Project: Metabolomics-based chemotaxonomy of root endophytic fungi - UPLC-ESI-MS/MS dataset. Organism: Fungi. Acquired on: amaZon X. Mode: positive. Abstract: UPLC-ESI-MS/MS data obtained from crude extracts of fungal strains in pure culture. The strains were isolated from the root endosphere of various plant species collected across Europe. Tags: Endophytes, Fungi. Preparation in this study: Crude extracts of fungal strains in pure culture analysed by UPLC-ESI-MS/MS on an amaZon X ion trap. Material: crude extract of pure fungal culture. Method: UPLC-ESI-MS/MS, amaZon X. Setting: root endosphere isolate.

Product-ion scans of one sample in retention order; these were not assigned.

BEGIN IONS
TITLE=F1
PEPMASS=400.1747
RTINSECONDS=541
190.0603 4
200.0863 6
201.1020 4
230.0076 23
282.0516 3
284.1172 5
314.0902 6
350.1591 12
351.1952 3
364.1596 7
368.1696 55
369.1819 9
380.1873 20
381.2221 4
382.1228 100
383.1558 21
END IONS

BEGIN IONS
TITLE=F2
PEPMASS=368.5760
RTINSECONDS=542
188.0178 12
200.0249 70
201.0695 8
214.0246 16
215.9815 31
217.0557 4
229.9915 7
242.1059 6
256.0724 12
268.0532 6
280.1086 27
284.0223 4
297.0368 6
298.0543 4
312.0806 3
336.1276 7
338.1407 24
339.1918 3
349.1924 15
350.1559 100
351.1328 30
352.2130 5
END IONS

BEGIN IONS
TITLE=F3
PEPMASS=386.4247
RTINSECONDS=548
161.1606 5
179.1557 3
190.0448 14
268.1523 5
270.0927 5
338.1469 7
350.1810 100
351.1953 21
356.1601 66
357.1659 17
368.1553 30
369.1613 6
END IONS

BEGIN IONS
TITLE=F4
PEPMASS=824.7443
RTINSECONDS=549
298.9774 4
300.9897 7
355.0022 4
369.0709 4
410.0939 4
437.1080 12
439.0985 100
440.0863 53
441.1359 14
654.0668 4
684.1318 4
764.3046 17
765.2298 11
766.1909 4
776.2864 6
777.2872 4
792.2676 6
794.2725 78
795.2244 41
796.2916 15
805.2861 4
806.2708 9
END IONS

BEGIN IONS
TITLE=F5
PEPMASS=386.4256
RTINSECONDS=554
161.1355 6
173.0548 3
179.1933 5
190.0310 19
216.0503 7
268.0998 6
270.1031 5
338.2255 9
339.1594 5
350.1570 100
351.1443 23
356.1823 76
357.1434 18
366.1567 5
367.1485 11
368.1820 47
369.1938 6
END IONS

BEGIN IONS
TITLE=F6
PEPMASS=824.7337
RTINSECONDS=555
327.0919 8
422.1526 11
424.0877 8
439.0815 71
440.0898 35
441.1107 8
739.2057 13
764.3009 15
765.2734 16
776.2493 8
778.3396 8
787.2911 9
791.2529 8
792.3204 19
793.2939 11
794.2310 100
795.2596 48
796.2123 11
804.2632 91
805.3045 53
806.2626 43
807.2629 27
END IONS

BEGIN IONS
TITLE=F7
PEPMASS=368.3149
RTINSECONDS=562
188.0799 13
200.0535 92
201.0391 19
214.0618 15
216.0021 58
217.0141 10
228.0560 12
230.0763 48
240.0343 11
242.0969 10
244.0291 19
280.1032 25
281.1140 9
282.0726 18
284.0760 13
296.0499 64
297.0636 23
338.1402 11
348.1474 71
349.1738 27
350.1546 100
351.1653 17
END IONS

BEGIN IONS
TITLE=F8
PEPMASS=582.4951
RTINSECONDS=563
200.0421 6
350.1645 5
368.2057 7
392.1877 10
393.1388 4
410.2113 17
411.1905 6
442.1261 4
546.2572 10
547.2854 6
564.2369 100
565.2294 35
566.2002 7
END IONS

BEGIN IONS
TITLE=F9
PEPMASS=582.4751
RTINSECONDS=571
200.0311 7
350.2062 4
368.2798 7
392.1639 13
393.1725 4
410.1986 24
411.2180 9
442.1910 6
546.2920 13
547.2433 3
564.2462 100
565.2306 36
566.2809 11
END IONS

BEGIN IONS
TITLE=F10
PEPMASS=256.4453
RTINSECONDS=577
101.1154 23
130.1413 70
153.0831 6
155.9596 11
157.1143 6
167.0464 10
168.1801 15
170.9904 21
199.0840 8
200.9896 14
213.2094 29
219.1334 33
233.7718 3
237.1726 100
238.0530 43
254.8025 13
END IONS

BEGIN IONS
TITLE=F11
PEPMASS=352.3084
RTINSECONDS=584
200.0405 100
201.0715 15
214.0264 15
228.0654 4
256.0538 6
266.0444 4
270.1258 3
280.0992 27
281.0809 10
333.1847 3
END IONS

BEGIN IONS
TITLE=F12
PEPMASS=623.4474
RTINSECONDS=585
277.0531 6
361.1104 9
369.1085 35
405.2245 10
423.1119 81
424.0612 14
433.9907 8
435.2093 7
441.0427 9
442.1003 9
474.7718 9
477.1469 26
495.1602 65
496.2085 15
551.1846 99
552.0740 15
569.1056 100
570.3244 21
604.1691 20
605.2930 9
605.8639 9
606.2948 14
END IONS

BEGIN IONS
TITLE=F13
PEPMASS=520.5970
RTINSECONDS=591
183.9935 16
502.2769 100
503.2417 25
504.2462 3
END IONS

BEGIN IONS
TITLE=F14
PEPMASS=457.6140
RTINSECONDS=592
158.0773 14
352.2908 3
380.3175 36
381.3258 10
398.2949 100
399.2908 28
END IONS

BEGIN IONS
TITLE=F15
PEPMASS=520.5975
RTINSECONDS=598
184.0163 30
436.1284 5
448.9941 3
483.2611 6
486.3130 3
501.0841 5
502.2490 100
503.2742 29
504.2626 7
END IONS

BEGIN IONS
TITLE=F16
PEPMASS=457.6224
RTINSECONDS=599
158.0687 17
349.9859 5
352.0377 8
353.1810 4
368.0645 6
380.3166 38
381.1957 9
396.2218 12
397.2004 4
398.2676 100
399.2729 24
400.2376 5
421.2354 4
423.1991 9
426.2222 6
434.2164 4
435.9896 4
438.2340 18
438.9937 11
439.2772 10
440.2340 18
441.2734 9
END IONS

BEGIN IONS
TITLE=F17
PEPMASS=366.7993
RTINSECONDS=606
179.0800 4
188.0184 4
200.0311 100
201.0029 8
214.1078 6
216.0128 53
228.0536 17
230.0537 6
240.0616 14
241.0379 4
242.0709 6
244.0260 4
254.1083 4
256.0591 8
266.0432 11
268.0372 4
278.0563 9
284.0161 5
296.0381 8
348.1296 78
349.1505 19
350.1868 65
END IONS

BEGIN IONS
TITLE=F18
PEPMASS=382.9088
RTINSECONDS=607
199.9998 3
203.9998 8
216.0122 100
217.0324 4
230.0375 22
242.1086 4
244.0753 27
256.0685 7
258.0613 16
270.0237 5
272.0820 9
282.0392 8
284.1226 9
294.0416 12
296.0855 11
300.0203 6
347.0755 5
348.1128 3
363.1933 3
364.1331 82
365.1299 24
366.1533 98
END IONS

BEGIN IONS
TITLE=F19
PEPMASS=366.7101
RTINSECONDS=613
188.0865 5
200.0719 25
214.0182 6
216.0032 20
226.0673 10
228.1113 8
230.0364 6
232.0058 13
238.1040 5
240.1020 5
242.0197 4
244.0264 35
245.0508 6
256.0201 5
266.0498 11
278.0374 7
280.0815 9
284.1040 4
296.0897 7
348.1277 100
349.1271 26
350.1768 6
END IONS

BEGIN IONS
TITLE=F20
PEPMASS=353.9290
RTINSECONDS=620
200.0074 100
201.0270 10
214.0044 8
228.0483 6
335.2366 12
336.1585 17
END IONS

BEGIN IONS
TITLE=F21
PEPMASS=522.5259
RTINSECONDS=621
184.0075 100
185.0354 6
414.8970 4
465.0554 6
481.0542 8
498.1779 3
501.3915 3
501.9930 4
502.9753 4
503.7561 3
504.2393 72
505.2713 19
END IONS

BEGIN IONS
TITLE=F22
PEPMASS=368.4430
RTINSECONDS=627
200.0346 34
228.0803 17
242.0642 9
256.0692 3
280.0795 4
284.0870 5
350.1707 100
351.1441 22
END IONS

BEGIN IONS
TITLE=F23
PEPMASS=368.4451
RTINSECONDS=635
200.0336 37
201.0594 4
214.0660 4
228.0839 18
242.0852 8
266.0792 3
280.1080 8
284.0830 4
350.1697 100
351.1496 26
END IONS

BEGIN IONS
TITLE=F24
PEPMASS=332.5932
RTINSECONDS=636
182.0844 4
240.2309 100
241.2498 12
289.1155 4
END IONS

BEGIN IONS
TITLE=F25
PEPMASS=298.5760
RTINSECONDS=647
152.9905 3
180.0181 45
181.8297 15
216.9281 6
230.0527 3
253.0846 5
257.2408 4
260.2093 13
260.7775 5
261.2532 13
263.2406 5
268.2100 3
270.2838 20
279.1977 36
280.0542 100
281.0218 6
282.3341 5
END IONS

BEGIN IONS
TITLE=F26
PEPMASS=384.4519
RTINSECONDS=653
216.0320 44
216.9968 6
230.0427 6
244.0547 13
258.0806 10
259.0464 3
270.0899 3
272.0617 8
282.0779 5
296.0276 4
300.0483 6
324.3305 6
366.1254 100
367.1267 22
368.2007 4
END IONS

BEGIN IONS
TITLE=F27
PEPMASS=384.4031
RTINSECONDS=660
216.0228 38
217.0587 5
230.0673 10
244.0555 15
258.0759 10
270.0847 4
296.0638 6
300.0748 5
366.1555 100
367.1023 17
END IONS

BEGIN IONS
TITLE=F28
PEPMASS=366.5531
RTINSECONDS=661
199.8945 4
203.9982 5
212.9906 3
215.9889 53
217.0521 12
224.9596 3
230.0287 49
242.0169 5
243.9821 15
244.9985 4
258.0625 8
269.9977 4
272.0866 4
280.0157 4
282.0489 21
284.0352 12
296.0423 100
297.0646 14
350.1044 13
END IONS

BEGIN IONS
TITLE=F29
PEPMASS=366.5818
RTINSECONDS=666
200.0683 10
214.0440 5
216.0247 85
217.0218 10
230.0564 53
231.0828 9
232.0229 13
242.0432 5
244.0431 27
250.1283 7
256.0613 4
258.0657 13
270.0692 7
272.0450 4
279.0801 8
280.1047 8
282.0369 15
284.1036 17
286.0756 4
296.1006 100
297.0956 18
350.1675 38
END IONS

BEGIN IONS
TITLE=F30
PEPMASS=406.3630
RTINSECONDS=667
222.0191 5
222.9804 9
225.9911 7
238.0140 6
239.0498 4
247.9175 5
251.0468 5
264.0200 100
265.0438 18
266.0277 5
276.0964 10
277.0356 4
278.0018 8
280.0303 6
302.1179 3
332.1511 15
360.0852 7
371.1082 4
388.1545 36
389.1405 22
390.1613 23
END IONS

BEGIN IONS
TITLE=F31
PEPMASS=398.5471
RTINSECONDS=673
199.0421 4
200.0500 7
201.0484 5
226.0993 3
230.0527 45
231.0364 5
241.1075 4
242.1057 6
244.0740 3
258.0965 17
272.1281 7
284.0724 3
310.1115 6
314.1137 13
380.1738 100
381.1525 21
END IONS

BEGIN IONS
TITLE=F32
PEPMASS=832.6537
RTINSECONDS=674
346.0788 23
366.1978 20
433.1854 28
448.1225 36
532.9926 17
690.1052 40
724.2406 24
727.2098 23
756.1407 17
760.2042 17
761.2269 34
762.2379 18
784.3774 17
796.2736 60
797.2969 37
812.1244 58
812.5444 20
812.7217 17
813.2310 48
813.5355 18
814.2405 100
815.0922 33
END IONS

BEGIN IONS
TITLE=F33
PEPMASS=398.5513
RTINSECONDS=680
199.0313 4
200.0163 6
201.0679 6
230.0474 43
231.0515 5
242.1099 9
258.0671 19
259.0741 4
266.1461 3
272.0847 7
284.1266 6
286.1124 6
310.1929 5
314.0721 14
380.1828 100
381.1559 25
END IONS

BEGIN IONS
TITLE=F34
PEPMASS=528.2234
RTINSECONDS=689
171.0804 5
172.1142 4
273.0377 6
315.1902 8
327.1503 18
329.0035 6
384.2258 6
422.1575 4
444.0101 6
481.0628 4
483.3090 6
494.1373 4
504.5126 4
505.4698 5
507.9871 5
508.2718 6
508.4314 6
509.2945 100
509.9544 6
510.3383 85
511.2959 60
512.1435 8
END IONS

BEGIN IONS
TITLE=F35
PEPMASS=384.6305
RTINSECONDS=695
216.0464 7
244.0516 3
352.1931 100
353.1577 29
354.1958 4
366.1615 20
367.1170 4
END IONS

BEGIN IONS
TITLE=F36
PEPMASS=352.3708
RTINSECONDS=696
188.0593 3
200.0340 100
201.0286 13
214.0236 15
226.0183 3
228.0813 9
270.1050 4
282.1085 7
END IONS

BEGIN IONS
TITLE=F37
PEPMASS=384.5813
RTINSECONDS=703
216.0317 10
244.0678 4
352.1852 100
353.1579 30
366.1395 24
367.1395 5
END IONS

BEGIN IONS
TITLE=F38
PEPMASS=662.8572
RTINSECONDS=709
307.0950 15
336.1180 37
345.0748 14
351.1730 23
381.0533 19
449.2009 16
489.2625 25
495.1958 50
496.1761 21
543.3245 17
549.1714 30
551.2323 100
552.2925 49
607.3004 80
608.2241 17
618.5285 18
627.3214 19
643.3518 44
644.2339 41
645.1685 28
646.4563 19
660.3704 16
END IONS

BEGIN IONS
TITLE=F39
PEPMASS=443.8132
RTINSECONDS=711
155.0778 14
261.1354 15
311.3069 22
315.3239 12
316.0497 13
319.1007 10
336.1096 12
343.0878 11
358.9857 15
369.1917 21
398.2886 13
400.2801 11
407.1812 21
408.3456 23
409.2305 40
421.0103 11
424.2585 33
425.2643 100
426.3184 83
427.0085 14
427.2396 20
429.0179 73
END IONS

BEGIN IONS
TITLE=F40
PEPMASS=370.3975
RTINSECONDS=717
145.0581 3
163.1522 3
173.0356 3
190.0619 29
191.0697 4
202.0728 3
216.0739 8
230.0637 4
234.0465 20
235.0107 3
246.0372 3
258.0647 5
268.0749 17
269.0861 4
270.1313 10
282.1051 10
342.2338 6
352.1779 100
353.1900 24
END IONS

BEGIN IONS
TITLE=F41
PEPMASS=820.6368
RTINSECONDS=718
399.0580 3
662.1845 4
773.2450 4
775.2379 6
782.2864 10
783.2857 5
784.2811 100
785.2631 59
800.3308 48
801.3105 36
802.2452 99
802.7247 6
803.2136 42
END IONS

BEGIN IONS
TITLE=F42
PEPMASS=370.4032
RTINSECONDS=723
145.1332 4
163.1137 5
173.0298 3
190.0534 28
191.0050 5
202.0426 4
216.0429 9
230.0810 5
234.0618 13
235.0540 3
246.0706 4
258.0359 4
268.0664 13
270.0752 8
282.0684 12
296.1360 5
342.1625 4
352.1996 100
353.1974 24
END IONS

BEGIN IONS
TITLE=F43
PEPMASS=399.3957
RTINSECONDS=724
146.9905 13
216.0787 16
227.2093 14
230.0127 11
244.0162 17
258.0842 17
261.0369 10
279.1372 10
286.9622 16
295.9493 16
300.2022 15
311.2409 14
337.1407 10
342.1473 10
353.0585 12
355.1950 60
356.3123 14
366.2065 56
380.1494 46
381.2367 50
382.1299 100
383.1736 16
END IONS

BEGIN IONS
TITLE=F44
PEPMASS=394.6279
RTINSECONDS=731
241.1064 15
251.1406 28
255.1432 17
260.2679 14
265.1109 13
267.1382 13
269.1029 31
276.2370 14
293.1520 43
307.1929 13
311.1949 69
318.2733 33
325.3017 13
334.2553 24
335.1955 37
336.2061 35
337.2878 16
358.2689 21
360.1508 13
376.4508 14
377.2769 100
378.1750 21
END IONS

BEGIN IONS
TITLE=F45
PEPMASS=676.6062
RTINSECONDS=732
218.0912 17
232.0322 11
336.1490 88
337.1093 28
350.1078 51
350.2584 6
351.1165 12
352.0904 7
354.0606 8
424.1335 10
449.2372 13
463.2791 31
464.1039 6
467.2197 9
481.2245 23
482.1331 7
549.2155 63
563.2607 100
564.2562 18
631.9476 8
656.9809 8
658.2629 8
END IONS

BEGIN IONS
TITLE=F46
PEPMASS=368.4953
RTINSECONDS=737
188.0108 6
200.0589 29
214.0280 11
228.0850 8
231.9994 32
232.9743 4
242.0494 4
256.0500 5
266.0602 12
267.0565 4
268.0685 7
280.0841 16
281.0750 4
350.1780 100
351.1301 29
END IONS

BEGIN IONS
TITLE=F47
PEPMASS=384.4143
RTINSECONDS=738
216.0206 36
217.0121 5
230.0631 7
244.0575 12
258.0692 10
272.0731 6
282.0323 3
296.0742 5
300.0352 5
366.1376 100
367.1622 23
END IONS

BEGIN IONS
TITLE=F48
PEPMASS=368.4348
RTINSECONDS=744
188.0391 5
200.0117 20
201.0548 4
214.0254 16
215.9794 13
216.9524 4
228.0426 8
230.0596 6
232.0020 26
242.0635 7
245.0460 4
266.0527 6
266.9958 4
268.0858 5
280.1229 17
281.0793 4
296.0898 4
297.0754 8
341.1711 3
349.1765 4
350.1814 100
351.1278 28
END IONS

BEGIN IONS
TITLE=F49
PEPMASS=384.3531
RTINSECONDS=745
216.0257 40
217.0165 6
230.0530 6
244.0648 16
258.0546 10
272.1322 4
282.0580 4
296.0787 7
300.0911 7
366.1400 100
367.1792 20
END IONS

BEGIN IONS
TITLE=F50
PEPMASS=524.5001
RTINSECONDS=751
239.1713 4
313.2659 82
314.2854 16
315.3328 6
331.2107 9
357.7343 3
358.2147 5
359.2092 100
359.6934 37
360.1628 40
360.6624 15
387.1651 5
461.1686 4
479.1622 9
481.1541 4
END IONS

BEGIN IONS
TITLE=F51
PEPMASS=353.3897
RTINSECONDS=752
111.0811 24
149.1783 13
187.1071 12
189.9225 28
200.0300 54
203.1152 17
203.9907 38
214.0755 17
223.0216 11
224.0235 16
233.9904 13
235.1390 18
241.0533 11
242.1156 16
268.0550 14
282.0532 13
289.2407 38
333.1337 100
334.2416 80
334.9804 21
335.2077 28
337.1154 9
END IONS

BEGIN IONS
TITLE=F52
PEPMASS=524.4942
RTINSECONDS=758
283.1449 16
313.2234 25
419.0449 25
425.1594 12
465.0609 29
466.0421 25
479.0847 17
479.3352 37
501.0918 82
501.7296 85
502.0934 100
502.2452 14
502.6055 63
503.0465 55
503.4029 43
503.7308 29
503.9579 13
504.3682 30
504.6995 18
505.1774 25
506.1911 16
507.2722 15
END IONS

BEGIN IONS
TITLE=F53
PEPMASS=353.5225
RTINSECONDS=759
120.9695 20
137.1372 16
147.1426 18
193.0473 23
195.1467 15
199.9476 95
200.1048 48
216.0622 30
230.9281 25
237.9502 18
255.8869 30
268.0338 36
278.1195 24
316.1744 22
319.2109 15
332.0308 31
333.7651 37
334.1187 100
335.2497 40
337.2132 20
344.9616 21
349.3657 15
END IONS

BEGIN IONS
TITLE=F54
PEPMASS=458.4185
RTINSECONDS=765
212.2246 34
213.2724 4
366.4044 100
367.4142 27
368.4394 4
END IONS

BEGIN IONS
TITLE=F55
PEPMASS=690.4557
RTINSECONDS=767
334.1660 31
336.1318 67
350.1854 71
405.3040 27
407.1373 27
409.2707 39
410.1452 70
411.1517 27
451.1837 30
504.1269 32
563.2330 80
643.9463 35
644.9902 28
652.3168 36
654.4008 27
655.3540 31
670.3701 62
670.9604 30
671.3712 96
672.2028 100
673.5012 78
688.2757 51
END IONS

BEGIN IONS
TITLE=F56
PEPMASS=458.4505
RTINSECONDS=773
188.0740 25
212.2478 14
313.1087 12
315.0714 12
329.1334 11
352.0013 11
366.4539 100
367.4172 24
376.0844 18
397.3856 22
413.2254 16
421.2195 16
423.2673 11
436.2119 11
438.3644 55
438.5113 10
439.2467 46
439.4615 15
439.9887 11
440.2953 27
441.2550 34
456.3916 12
END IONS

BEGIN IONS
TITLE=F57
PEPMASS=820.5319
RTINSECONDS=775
782.3240 5
783.2672 5
784.2651 100
785.2159 56
800.2209 8
801.4039 5
802.2522 99
803.2332 46
END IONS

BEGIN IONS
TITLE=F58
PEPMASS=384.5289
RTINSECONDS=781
216.0261 36
217.0236 6
230.0365 5
244.0729 17
245.0721 5
258.0690 9
272.0511 4
282.0506 3
296.0483 6
300.0770 7
366.1336 100
367.1161 23
END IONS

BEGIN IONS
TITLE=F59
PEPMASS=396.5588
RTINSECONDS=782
111.0660 21
130.0435 23
144.1817 20
190.2040 21
250.2775 31
264.2434 27
278.2523 50
318.2422 27
320.3152 86
336.2413 64
337.2588 27
338.3033 75
339.2995 38
346.1746 18
360.2833 85
362.2708 91
363.2017 24
364.1144 20
364.3077 18
377.2058 28
378.3008 100
380.2414 54
END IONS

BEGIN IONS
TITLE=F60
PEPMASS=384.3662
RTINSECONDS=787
216.0137 40
217.0443 7
230.0047 5
244.0807 18
258.0790 9
270.0791 3
272.0535 4
282.0186 4
296.1123 5
300.1027 4
364.1626 4
366.1459 100
367.1144 21
END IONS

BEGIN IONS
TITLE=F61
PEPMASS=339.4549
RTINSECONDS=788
163.0917 5
167.1214 5
171.0522 4
191.1982 4
195.2109 5
199.1322 6
205.1345 4
213.1493 7
223.1904 6
227.0994 5
241.1455 10
251.2359 3
255.2300 6
269.2111 6
283.1680 4
303.2633 23
321.2336 100
322.2400 14
END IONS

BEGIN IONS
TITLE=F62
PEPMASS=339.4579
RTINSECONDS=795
113.1225 13
123.1469 10
125.1469 9
136.9118 13
184.8529 6
199.0201 8
219.2462 7
223.2412 15
238.8232 8
239.2455 11
241.0759 8
255.1235 7
257.0382 9
263.1518 6
282.2137 6
283.2212 11
295.0533 7
303.3523 16
304.9901 7
316.3805 9
321.3080 100
322.1308 19
END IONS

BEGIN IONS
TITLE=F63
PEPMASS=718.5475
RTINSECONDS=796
276.0180 6
332.1077 19
333.1100 6
360.1458 3
368.2081 8
372.1268 6
389.1008 11
390.1423 100
391.1927 22
406.1634 26
407.1038 7
699.3200 5
700.3710 6
701.2630 7
END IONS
